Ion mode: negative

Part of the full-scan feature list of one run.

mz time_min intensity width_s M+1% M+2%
841.939 1.62 1.7e1 7 - -
1331.248 1.62 1.2e1 5 - -
552.050 1.62 1.1e1 3 - -
1511.044 1.62 1.1e1 5 - -
101.022 1.62 1.0e1 5 - -
870.967 1.63 4.2e1 8 - -
320.966 1.64 2.3e1 5 - -
766.987 1.64 2.0e1 5 - -
1250.192 1.64 1.5e1 7 - -
1168.977 1.64 1.4e1 8 - -
1218.166 1.64 7.5e0 4 - -
1180.005 1.64 7.1e0 4 - -
508.915 1.65 4.2e1 4 - -
606.879 1.65 3.4e1 7 - -
609.911 1.65 2.2e1 4 - -
1154.996 1.65 2.0e1 5 - -
504.922 1.65 1.3e1 5 - -
745.007 1.65 1.1e1 5 - -
413.963 1.65 1.0e1 5 - -
1210.961 1.65 1.0e1 5 - -
1102.042 1.66 3.7e1 5 - -
359.231 1.66 3.6e1 11 - -
1208.999 1.66 2.1e1 5 81 -
485.919 1.66 1.9e1 6 - -
798.025 1.66 1.9e1 6 - -
1460.106 1.66 1.2e1 5 - -
1280.932 1.66 8.1e0 4 - -
773.990 1.67 4.4e1 7 - -
851.930 1.67 3.9e1 5 - -
1527.013 1.67 3.8e1 10 - -
1688.244 1.67 2.4e1 5 - -
134.976 1.67 1.9e1 7 - -
128.931 1.67 1.2e1 4 - -
105.959 1.67 1.0e1 5 - -
278.072 1.67 4.8e1 9 - -
1127.010 1.67 4.4e1 5 - -
869.925 1.67 4.3e1 6 - -
517.944 1.67 3.0e1 6 - -
799.016 1.67 2.5e1 4 - -
163.062 1.67 1.8e1 6 - -
775.995 1.67 1.7e1 11 - -
1492.079 1.67 1.6e1 4 - -
1173.069 1.67 1.3e1 5 - -
1118.058 1.67 1.3e1 5 - -
865.935 1.67 1.3e1 7 - -
519.941 1.67 1.2e1 8 - -
765.981 1.68 3.9e1 10 - -
475.949 1.68 3.4e1 5 - -
1154.018 1.68 2.9e1 5 - -
1226.983 1.68 2.3e1 5 - -
836.988 1.68 2.0e1 5 - -
872.956 1.68 1.7e1 4 - -
1181.935 1.68 1.6e1 5 - -
600.035 1.68 1.5e1 6 - -
1025.144 1.68 1.3e1 3 - -
1128.036 1.69 4.6e1 5 - -
520.081 1.69 3.3e1 7 - -
852.947 1.69 3.0e1 8 - -
1093.123 1.69 2.5e1 6 - -
485.909 1.69 2.4e1 4 - -
101.025 1.69 1.6e1 6 - -
734.061 1.69 1.0e1 4 - -
892.176 1.69 1.0e1 4 - -
390.012 1.69 9.2e0 3 - -
606.866 1.70 3.3e1 8 - -
164.973 1.70 1.5e1 3 - -
330.982 1.70 1.4e1 5 - -
1142.056 1.70 1.0e1 5 - -
1062.984 1.70 1.0e1 4 - -
688.033 1.71 2.1e1 3 - -
853.938 1.72 1.3e1 6 - -
504.916 1.72 1.2e1 3 - -
512.001 1.73 3.3e1 5 - -
399.998 1.73 1.8e1 6 - -
145.055 1.73 1.6e1 2 - -
115.003 1.73 1.1e1 7 - -
529.970 1.74 2.7e1 3 - -
760.012 1.74 1.7e1 4 - -
115.928 1.74 1.1e1 4 - -
506.923 1.74 9.1e0 5 - -
493.943 1.75 1.4e1 6 - -
913.270 1.77 2.4e1 4 - -
500.108 1.77 1.5e1 4 - -
183.012 1.78 1.2e1 5 - -
631.163 1.78 2.7e1 4 - -
585.046 1.78 8.9e0 5 - -
617.949 1.78 8.0e0 4 - -
1045.328 1.80 3.7e1 3 49 -
156.892 1.80 1.2e1 5 - -
103.923 1.80 1.2e1 4 - -
161.895 1.80 4.1e0 5 - -
1178.345 1.81 8.1e0 4 - -
128.035 1.82 3.9e1 4 - -
634.161 1.82 5.1e0 3 - -
620.027 1.83 2.2e1 3 - -
102.058 1.83 1.3e1 4 - -
616.920 1.83 3.1e0 4 - -
134.982 1.83 3.0e0 3 - -
111.010 1.84 7.1e0 5 - -
705.017 1.84 5.5e0 4 - -
116.928 1.85 3.4e1 37 - -
352.016 1.86 4.2e1 3 - -
609.126 1.87 1.9e1 4 - -
254.079 1.87 1.1e1 4 - -
115.004 1.87 5.1e0 5 - -
765.244 1.88 4.6e1 3 - -
180.067 1.88 4.3e1 4 - -
764.028 1.88 1.9e1 4 - -
972.182 1.89 3.4e1 3 - -
651.106 1.89 3.1e1 3 - -
593.142 1.89 2.7e1 3 - -
565.039 1.89 2.2e1 4 - -
427.152 1.89 2.0e1 3 - -
673.063 1.89 2.5e1 3 - -
733.058 1.89 1.4e1 3 - -
613.557 1.89 6.4e0 4 - -
514.142 1.90 3.0e1 5 - -
150.041 1.90 2.5e1 2 - -
172.958 1.90 2.4e1 4 - -
1276.212 1.90 2.1e1 4 - -
287.960 1.90 1.6e1 3 - -
1339.405 1.91 4.1e1 4 - -
631.165 1.91 3.7e1 4 - -
1340.427 1.91 2.6e1 2 - -
326.111 1.92 4.1e1 3 - -
183.016 1.92 1.1e1 9 - -
566.070 1.92 7.1e0 2 - -
702.019 1.93 9.8e0 3 - -
520.081 1.94 4.5e1 4 - -
156.902 1.94 6.1e0 4 - -
565.050 1.94 2.1e1 4 - -
675.028 1.94 4.1e0 3 - -
340.104 1.95 1.2e1 4 - -
668.081 1.95 1.1e1 5 - -
426.049 1.95 4.1e0 4 - -
178.051 1.96 1.4e1 3 - -
115.920 1.96 9.6e0 10 - -
229.029 1.96 7.4e0 5 - -
115.931 1.97 7.1e0 4 - -
459.015 1.97 3.0e0 5 - -
260.030 1.98 1.9e1 3 - -
816.141 1.98 1.4e1 6 - -
517.174 1.98 6.9e0 4 - -
130.088 1.99 2.1e1 3 - -
490.064 2.00 1.2e1 6 - -
103.921 2.00 1.1e1 16 - -
626.173 2.00 6.1e0 3 - -
132.868 2.01 9.1e0 4 - -
102.949 2.02 1.5e1 4 - -
521.085 2.02 8.1e0 5 - -
584.177 2.02 3.0e0 4 - -
665.068 2.03 2.9e1 6 - -
1007.273 2.03 1.4e1 5 - -
451.038 2.03 5.1e0 3 - -
133.052 2.04 2.3e1 2 - -
162.061 2.04 1.6e1 4 - -
272.087 2.04 5.1e0 8 - -
116.926 2.05 3.0e1 4 - -
114.057 2.05 1.3e1 3 - -
479.056 2.05 7.1e0 4 - -
282.090 2.05 3.9e1 3 - -
130.086 2.06 3.8e1 3 - -
738.099 2.06 8.1e0 4 - -
582.168 2.08 2.6e1 4 - -
1191.377 2.08 2.3e1 5 - -
306.081 2.08 2.2e1 9 - -
479.044 2.09 1.5e1 4 - -
615.167 2.09 4.1e0 5 - -
620.010 2.10 1.7e1 5 - -
494.097 2.10 1.3e1 3 - -
183.015 2.13 1.4e1 6 - -
164.901 2.14 5.1e0 5 - -
119.000 2.14 4.1e0 4 - -
128.928 2.16 5.1e0 6 - -
360.031 2.16 1.4e1 3 - -
480.202 2.16 1.2e1 4 - -
137.009 2.17 3.8e1 34 - -
306.081 2.17 1.5e1 5 - -
102.948 2.18 1.6e1 14 - -
156.894 2.20 5.1e0 4 - -
403.007 2.21 1.1e1 4 - -
629.178 2.24 2.3e1 4 - -
162.896 2.24 7.1e0 6 - -
146.925 2.24 5.1e0 5 - -
146.953 2.25 7.4e0 4 - -
509.059 2.26 4.4e1 3 - -
664.067 2.26 1.1e1 4 - -
363.043 2.27 2.3e1 4 - -
183.018 2.27 1.5e1 6 - -
660.106 2.27 6.1e0 5 - -
152.902 2.27 1.8e1 3 - -
387.986 2.27 1.0e1 4 - -
115.925 2.27 7.1e0 5 - -
516.960 2.27 4.1e0 3 - -
490.067 2.29 3.1e1 4 - -
152.899 2.29 1.8e1 6 - -
697.053 2.29 1.1e1 5 - -
645.107 2.30 2.7e1 4 - -
427.967 2.30 1.3e1 3 - -
137.012 2.31 3.5e1 3 - -
325.109 2.31 3.0e1 3 - -
161.049 2.31 2.1e1 5 - -
401.009 2.31 1.8e1 5 - -
451.983 2.31 1.6e1 4 - -
101.027 2.31 6.1e0 5 - -
516.960 2.31 4.1e0 3 - -
359.032 2.32 2.3e1 3 - -
139.040 2.32 1.4e1 4 - -
161.045 2.32 1.4e1 8 - -
147.066 2.33 3.8e1 3 - -
183.008 2.34 1.1e1 3 - -
146.895 2.36 6.3e0 3 - -
646.125 2.37 3.0e0 5 - -
137.010 2.38 4.7e1 17 - -
612.176 2.38 1.5e1 4 - -
115.921 2.38 1.0e1 10 - -
180.066 2.41 4.4e1 3 - -
119.049 2.41 4.2e1 3 - -
367.075 2.41 4.1e1 3 - -
279.988 2.41 3.4e1 3 - -
509.055 2.42 3.2e1 4 - -
367.061 2.42 2.9e1 3 - -
150.032 2.42 1.7e1 2 - -
307.987 2.42 1.5e1 4 - -
117.929 2.42 7.1e0 8 - -
379.032 2.42 5.1e0 3 - -
147.046 2.43 3.0e1 3 - -
603.074 2.43 2.6e1 3 - -
510.046 2.43 1.0e1 4 - -
162.895 2.44 7.1e0 5 - -
357.083 2.44 3.5e1 3 - -
183.014 2.45 1.8e1 3 - -
664.075 2.45 1.3e1 7 - -
494.942 2.45 6.4e0 4 - -
356.989 2.46 4.7e1 2 - -
161.043 2.46 4.3e1 4 - -
404.070 2.46 2.3e1 3 - -
508.097 2.46 2.1e1 4 - -
113.023 2.47 9.1e0 4 - -
178.976 2.49 6.1e0 4 - -
116.929 2.49 3.9e1 70 - -
152.901 2.49 1.1e1 4 - -
159.901 2.51 9.1e0 8 - -
419.194 2.51 3.0e0 3 - -
137.007 2.52 4.3e1 9 - -
628.084 2.54 1.5e1 3 - -
146.943 2.54 8.7e0 7 - -
174.877 2.56 6.1e0 5 - -
338.091 2.57 4.7e1 3 - -
561.958 2.57 1.1e1 3 - -
372.044 2.57 9.1e0 4 - -
485.991 2.58 3.4e1 2 - -
866.989 2.58 2.1e1 3 - -
922.021 2.58 5.1e0 4 - -
358.026 2.60 4.7e1 6 - -
505.950 2.60 3.2e1 4 - -
115.920 2.60 8.8e0 5 - -
369.093 2.60 1.8e1 3 - -
118.993 2.60 4.1e0 5 - -
625.102 2.63 5.1e0 4 - -
114.057 2.64 3.0e1 6 - -
156.068 2.65 2.8e1 3 - -
134.985 2.65 6.1e0 3 - -
472.980 2.67 1.4e1 3 - -
115.041 2.67 9.1e0 3 - -
421.142 2.71 4.7e1 3 - -
547.164 2.72 1.0e1 4 - -
358.027 2.74 3.6e1 4 - -
555.177 2.74 1.1e1 3 - -
121.029 2.76 1.5e1 4 - -
419.031 2.77 1.3e1 3 - -
611.141 2.77 2.1e1 11 - -
722.195 2.79 1.8e1 3 - -
161.083 2.81 2.0e1 3 - -
183.012 2.82 1.4e1 6 - -
162.982 2.82 7.1e0 8 - -
208.070 2.82 5.1e0 4 - -
453.046 2.82 1.5e1 4 - -
206.970 2.82 1.0e1 5 - -
134.993 2.82 5.1e0 4 - -
409.969 2.83 3.4e1 3 - -
404.995 2.83 2.5e1 4 - -
555.171 2.83 2.1e1 4 - -
347.058 2.84 1.8e1 4 - -
664.077 2.84 5.9e0 5 - -
100.933 2.88 6.1e0 4 - -
146.938 2.88 9.1e0 4 - -
117.929 2.88 7.1e0 4 - -
137.009 2.90 4.5e1 15 - -
196.884 2.90 3.0e0 4 - -
223.062 2.92 3.7e1 3 - -
179.059 2.92 8.1e0 4 - -
112.990 2.92 4.1e0 6 - -
432.100 2.93 4.0e1 3 - -
162.897 2.93 5.1e0 8 - -
183.013 2.93 1.4e1 7 - -
570.185 2.94 1.0e1 2 - -
359.035 2.95 6.1e0 4 - -
780.105 2.97 2.9e1 2 - -
146.942 2.97 1.2e1 3 - -
730.191 2.97 8.1e0 3 - -
781.113 2.98 2.4e1 5 - -
472.153 2.98 3.5e1 3 - -
358.030 2.98 3.1e1 4 - -
158.980 2.99 2.0e1 3 - -
101.937 3.01 5.1e0 4 - -
429.140 3.02 4.8e1 4 - -
322.099 3.02 3.7e1 3 - -
115.919 3.02 1.3e1 7 - -
293.126 3.03 3.0e0 5 - -
117.926 3.04 7.1e0 4 - -
405.141 3.04 2.4e1 5 - -
173.874 3.04 8.1e0 6 - -
159.893 3.04 7.1e0 3 - -
385.122 3.05 1.7e1 4 - -
134.988 3.06 1.0e1 5 - -
121.029 3.07 7.1e0 3 - -
1091.254 3.08 4.1e0 3 - -
160.894 3.09 7.1e0 6 - -
827.270 3.09 3.0e0 4 - -
146.944 3.10 1.8e1 3 - -
152.902 3.10 1.1e1 3 - -
117.934 3.10 5.8e0 7 - -
103.919 3.11 1.4e1 5 - -
183.017 3.11 1.1e1 3 - -
118.990 3.11 8.1e0 4 - -
390.141 3.12 2.9e1 2 - -
102.949 3.12 1.9e1 5 - -
165.908 3.14 4.1e0 4 - -
115.921 3.15 8.1e0 5 - -
137.012 3.15 4.3e1 10 - -
158.939 3.15 1.6e1 3 - -
611.137 3.15 1.3e1 5 - -
375.042 3.15 5.1e0 4 - -
393.104 3.16 4.8e1 3 - -
361.062 3.16 3.9e1 2 - -
703.195 3.16 2.8e1 2 - -
101.026 3.16 2.2e1 4 - -
183.019 3.16 1.2e1 5 - -
655.165 3.16 9.1e0 4 - -
278.983 3.17 4.1e1 3 - -
654.153 3.17 2.1e1 4 - -
134.988 3.20 8.1e0 5 - -
153.020 3.21 4.7e1 3 - -
401.989 3.21 2.1e1 3 - -
262.861 3.22 5.1e0 4 - -
119.049 3.23 1.2e1 3 - -
163.040 3.24 1.7e1 3 - -
206.975 3.24 1.1e1 5 - -
103.921 3.26 1.9e1 4 - -
611.147 3.26 1.6e1 7 - -
422.033 3.26 4.1e0 5 - -
193.053 3.26 8.1e0 4 - -
372.099 3.26 6.1e0 4 - -
528.068 3.27 1.8e1 3 - -
121.028 3.27 4.1e0 4 - -
493.071 3.28 1.1e1 3 - -
223.065 3.28 9.1e0 5 - -
190.934 3.29 6.1e0 7 - -
713.237 3.30 2.9e1 3 - -
146.935 3.30 9.1e0 7 - -
766.146 3.31 3.2e1 5 - -
764.170 3.31 6.1e0 3 - -
344.069 3.31 1.7e1 4 - -
134.989 3.33 8.1e0 4 - -
162.985 3.33 6.5e0 4 - -
713.208 3.35 1.2e1 3 - -
117.931 3.35 8.1e0 3 - -
587.030 3.37 3.4e1 3 - -
998.090 3.38 4.4e1 3 - -
345.916 3.39 3.3e1 4 - -
115.923 3.39 2.2e1 6 - -
274.992 3.40 3.8e1 4 - -
1936.262 3.40 3.4e1 3 - -
1448.166 3.40 2.5e1 3 - -
609.119 3.41 3.7e1 3 - -
929.118 3.41 3.6e1 3 - -
991.077 3.41 3.5e1 4 - -
1047.003 3.41 3.4e1 3 - -
390.073 3.41 3.2e1 3 - -
1093.051 3.41 3.0e1 3 - -
703.064 3.41 2.7e1 2 - -
797.153 3.41 2.1e1 3 - -
511.038 3.41 1.8e1 4 - -
1368.175 3.41 1.3e1 3 - -
597.943 3.42 4.0e1 3 39 -
152.897 3.42 3.8e1 6 - -
541.978 3.42 3.5e1 3 - -
465.061 3.42 3.1e1 4 - -
654.150 3.42 1.6e1 4 - -
452.048 3.42 4.4e1 4 - -
953.050 3.42 2.5e1 4 - -
461.047 3.42 2.5e1 5 - -
922.090 3.42 2.4e1 2 - -
502.981 3.42 2.3e1 4 - -
1161.299 3.42 1.7e1 5 - -
375.141 3.43 1.8e1 2 - -
208.039 3.44 3.6e1 3 - -
614.949 3.44 9.1e0 2 - -
531.040 3.45 4.2e1 4 - -
